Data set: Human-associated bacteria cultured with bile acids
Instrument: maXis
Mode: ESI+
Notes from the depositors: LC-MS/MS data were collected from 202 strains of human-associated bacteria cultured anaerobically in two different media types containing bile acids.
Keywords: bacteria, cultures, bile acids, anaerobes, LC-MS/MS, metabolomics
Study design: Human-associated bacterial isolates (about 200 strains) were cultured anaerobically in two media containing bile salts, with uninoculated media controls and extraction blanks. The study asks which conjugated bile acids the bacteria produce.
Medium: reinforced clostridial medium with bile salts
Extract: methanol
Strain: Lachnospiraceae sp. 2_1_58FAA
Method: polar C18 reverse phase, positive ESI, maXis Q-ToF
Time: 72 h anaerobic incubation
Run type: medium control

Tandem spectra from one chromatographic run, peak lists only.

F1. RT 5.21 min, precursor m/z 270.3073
[102.1090:0.04]
[107.0697:0.02]
[184.1978:0.05]
[186.2089:0.38]
[187.2120:0.06]
[270.3069:1.00]

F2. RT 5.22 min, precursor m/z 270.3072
[102.1108:0.05]
[184.1906:0.01]
[186.2102:0.29]
[187.2146:0.03]
[270.3075:1.00]

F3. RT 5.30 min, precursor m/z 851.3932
[161.9983:0.04]
[222.9114:0.04]
[226.9397:0.12]
[230.1092:0.05]
[310.8788:0.04]
[354.2061:0.06]
[437.1910:1.00]
[438.1932:0.16]
[439.1997:0.08]

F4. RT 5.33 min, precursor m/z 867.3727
[158.9561:0.07]
[437.1814:0.05]
[453.1638:1.00]
[454.1679:0.14]
[455.1636:0.13]
[546.8015:0.04]

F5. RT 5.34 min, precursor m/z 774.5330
[90.9558:0.07]
[129.0850:0.05]
[226.9506:0.05]
[246.0126:0.06]
[302.1161:0.06]
[437.1873:1.00]
[438.1909:0.31]
[439.1985:0.11]
[440.9882:0.05]
[454.7980:0.06]
[475.0042:0.05]
[499.2616:0.06]
[620.7560:0.05]
[696.3260:0.05]

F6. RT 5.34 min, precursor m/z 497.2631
[83.0407:0.29]
[90.9554:0.10]
[107.0706:0.09]
[165.0446:0.12]
[220.9197:0.10]
[222.9322:0.11]
[349.2150:0.10]
[382.8224:0.10]
[437.1878:1.00]
[437.2657:0.10]
[438.1100:0.11]
[438.1959:0.24]
[453.2517:0.22]
[471.1649:0.13]

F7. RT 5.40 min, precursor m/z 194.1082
[105.0536:0.18]
[107.0145:0.05]
[107.0342:0.40]
[108.0318:0.07]
[109.9505:0.05]
[116.9792:0.05]
[118.9288:0.07]
[123.0691:0.08]
[123.9481:0.07]
[125.0590:0.08]
[134.9274:0.07]
[135.0298:1.00]
[141.9684:0.07]
[164.1106:0.07]

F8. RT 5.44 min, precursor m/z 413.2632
[80.9280:0.04]
[90.9556:0.04]
[91.0323:0.06]
[93.0427:0.05]
[107.0710:0.05]
[119.0692:1.00]
[120.0735:0.06]
[135.0678:0.20]
[136.0956:0.05]
[156.9708:0.05]
[218.9155:0.05]
[259.9325:0.06]
[278.8716:0.04]
[413.2625:0.21]

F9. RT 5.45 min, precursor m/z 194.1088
[84.9392:0.10]
[106.0482:0.08]
[107.0314:0.41]
[133.0475:0.08]
[135.0291:1.00]
[136.0330:0.22]
[146.0775:0.07]
[156.9017:0.07]
[160.0173:0.07]
[169.9366:0.07]
[171.0354:0.07]

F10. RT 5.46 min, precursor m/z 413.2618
[85.0091:0.06]
[91.0366:0.06]
[107.0689:0.07]
[111.0283:0.04]
[119.0691:1.00]
[120.0704:0.12]
[133.0555:0.08]
[135.0637:0.06]
[177.0815:0.08]
[188.8854:0.05]
[189.0067:0.06]
[262.9062:0.06]
[395.2477:0.06]
[413.2595:0.17]

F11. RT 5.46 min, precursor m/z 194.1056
[95.0303:0.08]
[97.9755:0.07]
[98.0418:0.07]
[100.9387:0.08]
[107.0325:0.70]
[135.0299:1.00]
[136.0319:0.13]
[140.9368:0.07]
[147.9472:0.10]
[150.0501:0.08]
[154.0215:0.06]
[168.0623:0.07]
[189.0342:0.07]
[190.9515:0.06]

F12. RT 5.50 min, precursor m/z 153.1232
[84.9425:0.11]
[90.8847:0.05]
[96.0652:0.10]
[106.0137:0.11]
[111.0756:0.15]
[123.0290:0.09]
[135.0137:0.08]
[153.1242:1.00]

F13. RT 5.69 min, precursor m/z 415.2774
[93.0569:0.03]
[95.0651:0.03]
[109.0838:0.02]
[119.0686:0.09]
[135.1033:0.05]
[195.1256:0.03]
[209.1392:0.02]
[221.1437:0.03]
[237.1749:0.02]
[247.1580:0.06]
[261.1751:0.03]
[357.2763:0.14]
[413.2322:0.03]
[415.2771:1.00]

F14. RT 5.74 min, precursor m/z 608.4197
[339.2622:0.09]
[357.2729:1.00]
[358.2766:0.28]
[431.2437:0.17]
[449.2548:0.23]
[450.2583:0.08]
[467.2664:0.17]

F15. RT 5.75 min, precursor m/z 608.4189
[243.2049:0.04]
[357.2724:1.00]
[358.2748:0.26]
[403.2610:0.05]
[412.2710:0.08]
[431.2427:0.15]
[432.2445:0.07]
[449.2536:0.22]
[450.2569:0.07]
[467.2672:0.13]
[468.2690:0.05]

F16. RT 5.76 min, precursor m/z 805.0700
[415.2778:1.00]
[416.2812:0.22]
[433.2889:0.16]

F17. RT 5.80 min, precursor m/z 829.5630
[415.2826:0.14]
[416.2801:0.04]
[437.1892:0.30]
[437.2615:1.00]
[438.1941:0.08]
[438.2673:0.18]
[829.5636:0.06]

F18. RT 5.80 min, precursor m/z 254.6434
[81.0510:0.22]
[91.0359:0.17]
[95.0662:0.21]
[121.0875:0.19]
[157.0591:0.28]
[170.0652:0.23]
[177.0727:0.21]
[178.0775:0.24]
[179.0773:0.19]
[184.0804:0.25]
[197.0874:0.30]
[198.1034:0.27]
[225.1219:1.00]
[234.1278:0.36]

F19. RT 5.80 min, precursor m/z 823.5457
[357.2751:0.13]
[415.2766:0.16]
[431.2460:0.54]
[432.2519:0.11]
[433.2386:0.09]
[437.1687:0.16]
[437.2582:0.53]
[449.2548:0.62]
[467.2718:0.26]
[468.2687:0.09]
[609.3926:0.10]
[627.4027:0.14]
[627.8967:0.11]
[823.5403:1.00]

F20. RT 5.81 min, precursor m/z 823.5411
[415.2761:0.09]
[431.2540:0.42]
[432.2744:0.15]
[437.1882:0.14]
[437.2600:0.69]
[438.2597:0.14]
[439.2636:0.09]
[449.2561:0.30]
[450.2608:0.13]
[467.2648:0.16]
[618.3900:0.07]
[627.3887:0.25]
[627.8986:0.21]
[823.5397:1.00]

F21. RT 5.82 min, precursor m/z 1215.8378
[431.2527:0.05]
[437.2589:0.29]
[438.2644:0.05]
[823.5418:1.00]
[824.5427:0.51]
[825.5496:0.18]
[826.5463:0.05]
[829.5582:0.42]
[830.5581:0.09]

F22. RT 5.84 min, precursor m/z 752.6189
[83.0410:0.07]
[175.1384:0.10]
[247.1599:0.07]
[281.1371:0.08]
[357.2809:0.07]
[360.3151:0.24]
[361.3212:0.07]
[415.2748:1.00]
[415.4907:0.08]
[416.2785:0.17]
[416.3474:0.06]
[433.2830:0.18]
[573.2290:0.06]
[655.3633:0.06]

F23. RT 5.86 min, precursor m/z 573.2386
[99.0765:0.10]
[151.0222:0.08]
[183.0998:0.07]
[281.0526:0.07]
[415.2818:0.21]
[431.2480:0.14]
[433.2932:0.07]
[437.2635:1.00]
[438.2703:0.20]
[439.2682:0.12]
[478.2126:0.09]
[494.1841:0.09]
[505.2413:0.14]
[571.3137:0.08]

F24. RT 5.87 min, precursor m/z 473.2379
[80.9280:0.27]
[82.9256:0.33]
[83.0420:0.25]
[358.2909:0.11]
[374.1909:0.10]
[395.2151:0.11]
[413.2371:0.32]
[415.2801:1.00]
[416.2768:0.14]
[431.2432:0.50]
[433.2937:0.19]
[437.2619:0.19]
[449.2741:0.19]
[450.2716:0.15]

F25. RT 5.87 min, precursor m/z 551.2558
[109.0791:0.10]
[123.0248:0.08]
[140.0609:0.08]
[149.0052:0.09]
[155.0652:0.08]
[205.0705:0.09]
[262.9030:0.08]
[357.2788:0.10]
[413.2307:0.17]
[415.2792:0.14]
[437.2607:1.00]
[438.2647:0.42]
[439.2607:0.18]
[505.2629:0.13]

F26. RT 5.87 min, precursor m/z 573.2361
[120.0666:0.11]
[140.0586:0.12]
[267.1198:0.10]
[415.2831:0.13]
[437.2010:0.11]
[437.2592:1.00]
[438.2418:0.09]
[438.2721:0.11]
[440.7812:0.09]
[449.2475:0.17]
[468.6908:0.12]
[505.2468:0.20]
[508.2580:0.13]
[531.1765:0.13]

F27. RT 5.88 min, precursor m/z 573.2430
[164.9089:0.11]
[181.9401:0.12]
[320.9609:0.13]
[413.7454:0.14]
[415.2767:0.21]
[416.2745:0.12]
[431.2380:0.11]
[437.2614:1.00]
[438.2686:0.72]
[455.2718:0.17]
[504.4757:0.12]
[505.2569:0.41]
[527.3054:0.13]
[537.2598:0.12]

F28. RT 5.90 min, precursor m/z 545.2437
[130.0729:0.10]
[155.0676:0.10]
[173.1153:0.12]
[334.0532:0.10]
[372.1507:0.09]
[437.2709:0.17]
[453.2229:0.14]
[471.2377:0.19]
[481.2178:0.15]
[482.2339:0.25]
[499.2278:1.00]
[500.2406:0.15]
[517.2407:0.37]
[518.2535:0.17]

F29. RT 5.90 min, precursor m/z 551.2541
[105.0498:0.08]
[158.9461:0.10]
[162.8931:0.08]
[207.1274:0.09]
[290.8840:0.10]
[415.2840:0.12]
[436.9468:0.09]
[437.2585:1.00]
[438.2713:0.33]
[439.2750:0.10]
[441.1765:0.09]
[455.2349:0.08]
[505.2493:0.31]
[506.2481:0.15]

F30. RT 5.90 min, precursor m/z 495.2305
[90.9582:0.13]
[140.0545:0.08]
[158.9573:0.13]
[231.9970:0.10]
[271.0522:0.12]
[283.1259:0.09]
[288.9202:0.12]
[291.2185:0.10]
[417.2876:0.08]
[422.2393:0.09]
[431.2399:0.12]
[437.2567:1.00]
[438.2479:0.14]
[449.2476:0.11]

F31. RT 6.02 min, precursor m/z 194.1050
[81.0516:0.06]
[95.0690:0.11]
[105.0484:0.07]
[107.0311:1.00]
[121.0592:0.08]
[133.0371:0.11]
[134.0543:0.06]
[135.0287:0.60]
[136.0327:0.21]
[162.0638:0.07]
[194.1052:0.19]

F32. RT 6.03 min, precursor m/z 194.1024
[79.0339:0.11]
[107.0297:0.31]
[108.0384:0.08]
[109.0494:0.06]
[112.9277:0.04]
[121.0701:0.04]
[124.0705:0.07]
[135.0281:1.00]
[136.0314:0.11]
[138.9354:0.04]
[139.0937:0.13]
[150.9557:0.10]
[164.0478:0.06]
[194.1030:0.10]

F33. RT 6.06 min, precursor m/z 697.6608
[90.9624:0.11]
[122.9353:0.09]
[180.9159:0.09]
[226.9445:0.18]
[232.8973:0.11]
[283.8710:0.09]
[288.9142:0.13]
[289.1472:0.10]
[314.8399:0.10]
[336.8763:0.12]
[360.3190:1.00]
[361.3250:0.33]
[437.1863:0.14]
[460.1783:0.12]

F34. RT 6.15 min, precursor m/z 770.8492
[165.0527:0.10]
[247.1216:0.13]
[318.8928:0.10]
[362.9209:0.13]
[366.8737:0.12]
[406.8438:0.10]
[437.1907:1.00]
[438.1980:0.20]
[445.1788:0.10]
[497.2225:0.11]
[635.1833:0.10]
[640.8878:0.12]
[708.2701:0.16]
[742.6086:0.11]

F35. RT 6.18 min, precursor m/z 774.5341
[90.9585:0.27]
[128.9387:0.14]
[158.9515:0.08]
[226.9390:0.44]
[297.0484:0.08]
[299.8764:0.08]
[321.8569:0.08]
[322.8957:0.08]
[352.9091:0.09]
[437.1892:1.00]
[438.1946:0.34]
[565.9422:0.13]
[573.2367:0.12]
[682.3160:0.09]

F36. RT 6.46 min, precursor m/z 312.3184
[81.0148:0.12]
[83.0640:0.10]
[90.9587:0.15]
[91.0360:0.09]
[102.0738:0.09]
[121.0862:0.09]
[159.1022:0.11]
[170.8481:0.09]
[175.9457:0.09]
[185.8748:0.11]
[197.0842:0.10]
[254.1360:0.12]
[310.1283:0.12]
[312.3190:1.00]

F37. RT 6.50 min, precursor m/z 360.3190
[90.9583:1.00]
[119.0175:0.10]
[158.9548:0.27]
[184.8699:0.08]
[204.1663:0.08]
[208.1264:0.10]
[247.1648:0.08]
[249.1013:0.09]
[268.1200:0.08]
[273.1292:0.07]
[277.1591:0.07]
[302.1784:0.08]
[332.0093:0.09]
[358.3590:0.10]

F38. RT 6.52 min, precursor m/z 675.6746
[93.0557:0.11]
[105.0169:0.08]
[125.0429:0.09]
[136.1054:0.07]
[155.9986:0.09]
[163.1329:0.13]
[195.1731:0.10]
[200.9409:1.00]
[210.0199:0.09]
[297.2871:0.08]
[303.3038:0.13]
[336.9217:0.42]
[338.3394:0.15]
[405.8750:0.10]

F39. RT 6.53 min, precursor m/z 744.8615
[90.9576:0.10]
[200.9412:1.00]
[226.9361:0.25]
[266.9324:0.13]
[268.8605:0.12]
[294.8477:0.10]
[336.8409:0.17]
[336.9170:0.43]
[404.9106:0.11]
[415.2858:0.13]
[472.8973:0.29]
[527.3199:0.11]
[683.4309:0.11]
[742.6184:0.13]

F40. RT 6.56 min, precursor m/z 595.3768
[80.9267:0.06]
[88.0611:0.07]
[123.0594:0.07]
[184.8765:0.30]
[199.0827:0.07]
[200.9393:0.09]
[320.1662:0.07]
[330.3458:0.07]
[360.3154:0.07]
[388.8535:0.07]
[592.0052:0.07]
[592.3547:0.07]
[592.3928:0.09]
[595.3853:1.00]

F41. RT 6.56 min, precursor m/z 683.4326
[90.9580:0.12]
[158.9542:0.19]
[183.1365:0.06]
[200.9385:0.06]
[229.0184:0.10]
[346.7789:0.09]
[351.1835:0.07]
[355.2556:0.09]
[391.2290:0.07]
[479.2553:0.06]
[525.8113:0.06]
[545.1760:0.09]
[597.3232:0.07]
[683.4372:1.00]

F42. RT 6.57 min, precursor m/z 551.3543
[150.9833:0.06]
[159.0583:0.06]
[174.9362:0.06]
[184.8767:0.11]
[195.0866:0.07]
[277.9153:0.06]
[286.8495:0.07]
[302.8336:0.07]
[401.2202:0.06]
[437.2003:0.06]
[512.4792:0.06]
[548.3520:0.07]
[549.2659:0.07]
[551.3545:1.00]

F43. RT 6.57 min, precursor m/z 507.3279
[155.0520:0.10]
[165.0020:0.09]
[175.0238:0.11]
[184.8750:0.09]
[242.9378:0.09]
[243.0504:0.13]
[265.0035:0.10]
[360.7394:0.13]
[371.1608:0.20]
[381.1897:0.08]
[403.2693:0.13]
[472.2615:0.10]
[488.3045:0.10]
[507.3321:1.00]

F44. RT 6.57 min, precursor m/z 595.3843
[184.8769:0.16]
[185.8792:0.09]
[200.9411:0.15]
[213.0510:0.11]
[252.8700:0.30]
[263.8490:0.10]
[280.9351:0.12]
[283.2520:0.13]
[312.2128:0.08]
[312.3307:0.10]
[344.9496:0.08]
[388.8435:0.09]
[492.1037:0.08]
[595.3831:1.00]

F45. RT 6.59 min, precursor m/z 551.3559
[90.9608:0.05]
[123.0243:0.06]
[184.8661:0.04]
[205.1154:0.06]
[228.1924:0.06]
[345.2362:0.11]
[346.2517:0.05]
[349.8861:0.05]
[437.2501:0.08]
[458.2323:0.04]
[518.5814:0.05]
[548.3438:0.04]
[548.3782:0.04]
[551.3531:1.00]

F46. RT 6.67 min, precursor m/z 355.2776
[80.9804:0.07]
[93.0516:0.07]
[97.0286:0.07]
[101.0227:0.15]
[147.0677:0.07]
[148.0763:0.06]
[161.1159:0.07]
[167.9855:0.06]
[173.1176:0.08]
[190.0825:0.09]
[197.1199:0.08]
[201.1552:0.08]
[241.1843:0.06]
[355.2742:1.00]

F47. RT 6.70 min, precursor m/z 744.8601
[90.9574:0.07]
[175.9282:0.09]
[200.9427:1.00]
[225.1611:0.08]
[226.9435:0.21]
[320.8719:0.10]
[336.8425:0.09]
[336.9190:0.44]
[354.9835:0.10]
[404.9093:0.17]
[464.7738:0.08]
[692.6719:0.14]
[735.1876:0.08]
[741.4786:0.09]

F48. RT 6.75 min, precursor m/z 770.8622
[90.9580:0.10]
[184.0589:0.24]
[200.9404:0.13]
[226.8984:0.12]
[226.9417:1.00]
[359.1150:0.13]
[362.9186:0.40]
[403.1467:0.11]
[430.8240:0.12]
[430.9047:0.14]
[436.8926:0.15]
[437.1933:0.37]
[438.1911:0.23]
[511.4202:0.12]

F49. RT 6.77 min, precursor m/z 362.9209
[78.9651:0.04]
[83.0664:0.06]
[85.0811:0.04]
[90.9578:1.00]
[111.0655:0.05]
[158.9493:0.32]
[202.8873:0.04]
[221.1220:0.06]
[226.9391:0.17]
[249.9979:0.04]
[361.1635:0.05]
[361.2713:0.06]

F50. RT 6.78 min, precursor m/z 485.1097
[90.9547:0.57]
[140.0547:0.29]
[172.9483:0.28]
[270.2731:0.31]
[274.1544:0.34]
[283.2498:0.36]
[284.2852:0.36]
[284.9653:0.33]
[314.3344:0.26]
[348.9549:0.33]
[357.1429:0.30]
[437.2556:0.39]
[483.2547:0.43]
[485.1149:1.00]

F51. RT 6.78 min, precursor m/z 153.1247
[82.0439:0.04]
[95.0408:0.02]
[96.0632:0.18]
[97.0691:0.04]
[98.0681:0.18]
[108.0603:0.04]
[110.0818:0.08]
[110.1207:0.03]
[111.0712:0.09]
[112.0824:0.06]
[114.0748:0.03]
[124.0824:0.03]
[125.0917:0.17]
[153.1248:1.00]

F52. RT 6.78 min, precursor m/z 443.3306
[75.0083:0.05]
[128.9361:0.05]
[175.0222:0.06]
[192.9776:0.04]
[202.8843:0.09]
[241.2238:0.04]
[243.9360:0.07]
[261.1181:0.04]
[284.8351:0.04]
[286.8314:0.04]
[311.0561:0.05]
[355.2838:0.05]
[373.2625:0.08]
[443.3335:1.00]

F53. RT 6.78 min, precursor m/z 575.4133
[80.9280:0.14]
[90.9600:0.26]
[121.0836:0.10]
[134.9873:0.09]
[160.8940:0.10]
[173.1177:0.09]
[226.9474:0.09]
[232.0225:0.13]
[346.7821:0.10]
[437.1833:0.12]
[437.2617:0.15]
[462.9155:0.10]
[573.4947:0.18]
[575.4141:1.00]

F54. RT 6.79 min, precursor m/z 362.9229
[80.9631:0.08]
[90.9590:1.00]
[157.1208:0.08]
[158.9508:0.38]
[159.9559:0.08]
[182.8833:0.07]
[184.8835:0.10]
[203.8833:0.07]
[226.9437:0.21]
[261.2115:0.08]
[282.1785:0.11]
[361.1420:0.09]
[361.2143:0.09]
[361.2632:0.13]

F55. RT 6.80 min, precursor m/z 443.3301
[97.0448:0.04]
[128.9384:0.05]
[140.0540:0.07]
[149.0226:0.07]
[149.0403:0.04]
[158.9486:0.06]
[175.0706:0.05]
[191.0785:0.06]
[213.0965:0.07]
[261.1138:0.05]
[267.1687:0.05]
[309.0335:0.05]
[441.3446:0.04]
[443.3246:1.00]

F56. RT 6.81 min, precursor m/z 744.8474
[83.0404:0.17]
[90.9608:0.11]
[200.9429:1.00]
[201.9476:0.14]
[217.1444:0.09]
[226.9384:0.15]
[282.9912:0.09]
[336.8479:0.25]
[336.9200:0.65]
[404.9091:0.27]
[414.7838:0.11]
[477.2448:0.09]
[515.9085:0.12]
[553.9147:0.09]

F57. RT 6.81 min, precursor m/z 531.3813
[90.9572:0.21]
[106.0659:0.09]
[158.9480:0.15]
[194.0806:0.11]
[200.9409:0.09]
[283.2550:0.34]
[284.2646:0.16]
[330.2154:0.14]
[356.3038:0.07]
[465.2393:0.08]
[475.2996:0.07]
[529.3697:0.10]
[529.5056:0.07]
[531.3824:1.00]

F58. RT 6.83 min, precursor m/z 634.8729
[90.9576:0.10]
[153.0386:0.05]
[158.9499:0.19]
[200.9475:0.11]
[226.9426:1.00]
[227.9451:0.08]
[284.2572:0.06]
[290.1558:0.06]
[294.8600:0.05]
[362.8528:0.07]
[362.9240:0.17]
[430.8421:0.14]
[519.2636:0.05]
[633.3159:0.07]

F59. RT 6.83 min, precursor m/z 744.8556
[128.9391:0.14]
[200.9424:1.00]
[226.9427:0.19]
[298.9026:0.08]
[310.9155:0.13]
[336.9170:0.86]
[369.2290:0.08]
[404.9105:0.11]
[447.3020:0.08]
[466.9092:0.08]
[472.8977:0.13]
[542.1245:0.08]
[636.1550:0.08]
[685.5981:0.10]

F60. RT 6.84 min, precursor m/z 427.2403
[90.9576:0.62]
[97.0824:0.12]
[158.9500:1.00]
[171.9928:0.06]
[176.9618:0.07]
[184.8750:0.19]
[185.8790:0.07]
[188.9983:0.05]
[215.1782:0.06]
[226.9422:0.40]
[263.2351:0.06]
[270.1146:0.05]
[289.2519:0.07]
[326.2154:0.08]

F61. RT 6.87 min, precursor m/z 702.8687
[158.9505:0.29]
[226.9402:1.00]
[227.9466:0.13]
[294.8529:0.09]
[294.9247:0.06]
[362.9182:0.17]
[424.7851:0.05]

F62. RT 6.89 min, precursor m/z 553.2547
[80.9289:0.03]
[147.0986:0.02]
[158.9527:0.02]
[199.0905:0.02]
[285.0078:0.03]
[285.1006:0.02]
[286.8527:0.02]
[390.2721:0.02]
[419.1784:0.12]
[550.6312:0.22]
[551.4026:0.02]
[551.6288:0.14]
[551.7527:0.02]
[553.2559:1.00]

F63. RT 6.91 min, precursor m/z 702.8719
[90.9585:0.17]
[158.9507:0.14]
[226.9420:1.00]
[362.9186:0.08]
[369.8991:0.05]
[430.9077:0.08]
[700.9688:0.05]

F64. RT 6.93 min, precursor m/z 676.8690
[158.9473:0.05]
[200.9409:1.00]
[226.9400:0.09]
[264.9158:0.06]
[268.9203:0.05]
[336.9230:0.23]
[404.9090:0.07]

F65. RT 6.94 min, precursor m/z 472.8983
[82.9213:0.09]
[101.0518:0.12]
[124.0677:0.10]
[145.0839:0.10]
[200.9414:0.64]
[212.1911:0.09]
[265.1016:0.09]
[266.1079:0.10]
[336.2165:0.10]
[435.1557:0.10]
[456.3827:0.09]
[469.9777:0.10]
[470.3117:0.11]
[471.3318:1.00]

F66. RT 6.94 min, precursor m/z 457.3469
[81.0463:0.06]
[109.0828:0.06]
[120.9677:0.06]
[137.1131:0.08]
[184.8716:0.14]
[206.9132:0.07]
[212.1909:0.06]
[219.1255:0.04]
[230.2421:0.05]
[234.1468:0.08]
[361.2382:0.08]
[437.4065:0.05]
[455.3246:0.04]
[457.3432:1.00]

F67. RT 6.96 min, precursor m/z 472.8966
[83.0417:0.08]
[90.9557:0.05]
[158.9482:0.07]
[162.8929:0.09]
[200.9391:1.00]
[226.9378:0.14]
[230.2320:0.11]
[252.8682:0.07]
[253.8795:0.08]
[256.2585:0.09]
[336.9193:0.09]
[405.1473:0.07]
[470.3092:0.08]
[471.3259:0.33]

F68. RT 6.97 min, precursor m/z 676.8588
[158.9494:0.05]
[200.9409:1.00]
[226.9369:0.07]
[336.9193:0.22]

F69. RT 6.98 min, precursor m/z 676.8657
[200.9408:1.00]
[226.9411:0.20]
[336.9174:0.13]
[673.4656:0.05]

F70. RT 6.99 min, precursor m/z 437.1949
[80.9311:0.20]
[83.0411:0.15]
[93.0539:0.16]
[137.0439:0.16]
[180.8809:0.14]
[184.8766:1.00]
[186.8747:0.15]
[195.0925:0.16]
[226.1669:0.15]
[244.1282:0.14]
[267.0653:0.15]
[359.3356:0.17]
[371.1613:0.26]
[377.2274:0.17]

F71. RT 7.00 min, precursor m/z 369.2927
[86.0785:0.08]
[184.8735:0.24]
[185.8745:0.05]
[266.9940:0.06]
[304.9664:0.05]
[312.2873:0.06]
[355.0598:0.05]
[367.1690:0.05]
[367.2087:0.05]
[369.2908:1.00]

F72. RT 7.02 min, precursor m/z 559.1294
[128.9379:0.12]
[158.9505:0.11]
[216.9131:0.09]
[224.1946:0.10]
[226.9389:0.08]
[239.8833:0.08]
[288.1390:0.10]
[311.2783:0.10]
[357.1404:0.14]
[375.1447:0.08]
[435.2297:0.09]
[515.3045:0.08]
[557.4507:0.10]
[559.1275:1.00]
